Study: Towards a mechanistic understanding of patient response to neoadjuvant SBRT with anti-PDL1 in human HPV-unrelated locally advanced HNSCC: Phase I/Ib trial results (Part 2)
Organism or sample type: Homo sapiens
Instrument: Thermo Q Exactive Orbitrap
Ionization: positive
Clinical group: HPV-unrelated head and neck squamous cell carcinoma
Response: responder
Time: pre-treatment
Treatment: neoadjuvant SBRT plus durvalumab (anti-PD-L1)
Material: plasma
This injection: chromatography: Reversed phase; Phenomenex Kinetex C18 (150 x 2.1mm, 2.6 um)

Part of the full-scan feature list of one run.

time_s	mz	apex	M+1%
53	127.075	5.2e4	-
53	205.097	4.6e4	-
53	142.086	4.2e4	-
53	187.985	3.8e4	-
53	295.957	3.6e4	-
54	344.993	5.7e4	-
54	286.983	5.3e4	-
54	221.493	4.6e4	-
54	85.078	3.5e4	-
54	490.975	3.0e4	-
54	331.007	3.8e5	-
54	291.975	3.5e5	-
54	332.004	3.5e5	-
54	359.008	1.0e5	-
54	324.128	8.2e4	-
54	238.988	8.2e4	-
54	301.003	8.0e4	-
54	342.015	5.3e4	-
54	256.030	4.5e4	-
54	863.720	4.0e4	-
54	458.007	3.9e4	-
54	369.351	3.7e4	-
54	304.998	3.6e4	-
54	249.951	3.5e4	-
54	529.040	3.4e4	-
54	158.081	3.4e4	-
54	313.034	3.2e4	-
54	661.840	1.2e5	-
54	144.997	8.8e4	-
54	201.955	8.5e4	-
54	87.055	6.2e4	-
54	674.834	4.4e4	-
54	342.029	4.3e4	-
54	166.506	4.0e4	-
54	163.075	3.9e4	-
54	102.066	3.8e4	-
54	167.017	3.7e4	-
55	262.110	3.8e4	-
55	300.988	3.8e4	-
55	169.013	3.7e4	-
55	208.065	3.1e4	-
55	172.152	2.9e4	-
55	235.003	7.1e4	-
55	196.993	6.9e4	-
55	92.071	4.3e4	-
55	307.991	4.2e4	-
55	362.983	3.2e4	-
55	304.024	3.8e4	-
56	293.973	5.7e4	-
56	112.520	5.5e4	-
56	166.018	5.5e4	-
56	170.010	4.5e4	-
56	314.982	4.4e4	-
56	317.939	4.4e4	-
56	318.999	4.0e4	-
56	209.064	3.0e4	-
56	196.008	1.6e5	-
56	310.003	8.2e4	-
56	328.014	5.6e4	-
56	264.964	4.9e4	-
56	119.049	2.9e4	-
57	240.987	1.1e5	-
57	172.992	4.9e4	-
57	219.966	1.3e5	-
57	299.932	4.2e4	-
57	291.951	3.2e5	-
57	281.922	1.8e5	-
57	332.977	1.4e5	-
57	144.138	9.4e4	-
57	162.149	7.6e4	-
57	283.919	6.5e4	-
57	127.123	5.9e4	-
57	282.930	4.6e4	-
57	324.946	3.0e4	-
57	220.051	2.8e4	-
58	238.091	1.7e5	-
58	243.986	1.3e5	-
58	237.954	1.2e5	-
58	181.993	1.0e5	-
58	214.003	9.9e4	-
58	142.123	4.8e4	-
58	98.096	4.8e4	-
58	176.128	3.1e4	-
58	172.977	3.1e5	-
58	131.534	3.1e5	-
58	224.039	1.9e5	-
58	112.520	7.4e4	-
58	79.018	7.0e4	-
58	391.284	6.2e4	-
58	153.002	5.2e4	-
58	154.997	4.1e4	-
58	101.096	3.1e4	-
58	717.700	2.7e4	-
58	139.112	2.4e4	-
58	322.949	1.1e5	-
58	243.027	6.4e4	-
58	113.060	5.8e4	-
58	152.003	5.7e4	-
58	87.044	5.5e4	-
58	306.003	5.1e4	-
58	307.910	3.7e4	-
58	232.953	3.7e4	-
58	190.987	3.6e4	-
58	298.949	3.6e4	-
58	118.050	3.1e4	-
58	123.080	2.9e4	-
59	196.045	3.2e5	-
59	100.014	7.9e4	-
59	201.024	5.5e4	-
59	130.982	5.4e4	-
59	353.001	3.8e4	-
59	101.011	3.8e4	-
59	198.041	3.5e4	-
59	194.049	3.5e4	-
59	347.977	2.7e4	-
61	252.943	2.5e4	-
61	86.060	1.7e5	-
61	143.118	1.0e5	-
61	85.078	3.4e4	-
61	85.028	2.6e4	-
62	99.014	5.0e4	-
62	111.092	4.1e4	-
62	349.993	3.8e4	-
62	356.010	3.1e4	-
62	114.971	2.9e4	-
62	187.931	2.9e4	-
62	229.011	2.4e4	-
62	181.122	2.1e4	-
62	227.039	3.3e4	-
62	101.011	2.8e4	-
62	195.049	3.6e4	-
62	227.200	2.7e4	-
63	97.514	5.8e4	-
63	244.998	4.2e4	-
63	138.980	2.3e4	-
63	198.041	2.4e4	-
64	134.928	7.9e4	-
64	172.018	2.3e4	-
64	83.068	6.6e4	-
64	125.096	3.2e4	-
64	143.107	2.8e4	-
64	160.097	2.4e4	-
64	220.051	2.3e4	-
65	181.026	1.2e5	-
65	103.095	9.3e4	-
65	153.066	5.7e4	-
65	141.102	5.6e4	-
65	226.084	3.8e4	-
65	146.081	3.8e4	-
65	303.921	2.6e4	-
65	249.054	2.5e4	-
65	123.117	2.4e4	-
65	139.963	2.2e4	-
65	238.952	3.4e4	-
65	94.065	2.9e4	-
65	201.972	2.5e4	-
65	233.055	2.3e4	-
65	137.964	2.1e4	-
66	198.052	4.0e4	-
66	234.956	3.9e4	-
66	139.087	3.9e4	-
66	208.191	3.0e4	-
66	145.980	2.9e4	-
66	187.931	2.8e4	-
66	218.139	8.3e4	-
66	81.053	1.7e5	-
66	127.075	5.3e4	-
66	145.035	4.9e4	-
66	337.014	3.9e4	-
66	187.985	3.7e4	-
66	254.067	3.4e4	-
66	367.991	3.0e4	-
66	171.138	2.5e4	-
67	169.997	2.5e4	-
67	129.055	2.7e4	-
67	297.897	2.4e4	-
67	104.107	3.1e5	-
67	87.092	2.1e5	-
67	125.986	2.1e5	-
67	349.007	1.1e5	-
67	145.134	9.5e4	-
67	236.957	9.4e4	-
67	178.949	9.3e4	-
67	127.075	4.1e4	-
67	182.022	3.9e4	-
67	232.980	3.9e4	-
67	211.136	3.4e4	-
67	136.925	2.8e4	-
67	201.976	2.7e4	-
67	298.895	2.5e4	-
67	96.961	2.5e4	-
67	112.076	2.4e4	-
67	114.965	2.2e4	-
68	199.999	5.2e4	-
68	200.996	2.4e4	-
68	179.093	3.5e4	-
68	79.042	4.2e5	-
68	229.055	7.9e4	-
68	99.014	5.7e4	-
68	118.065	2.3e4	-
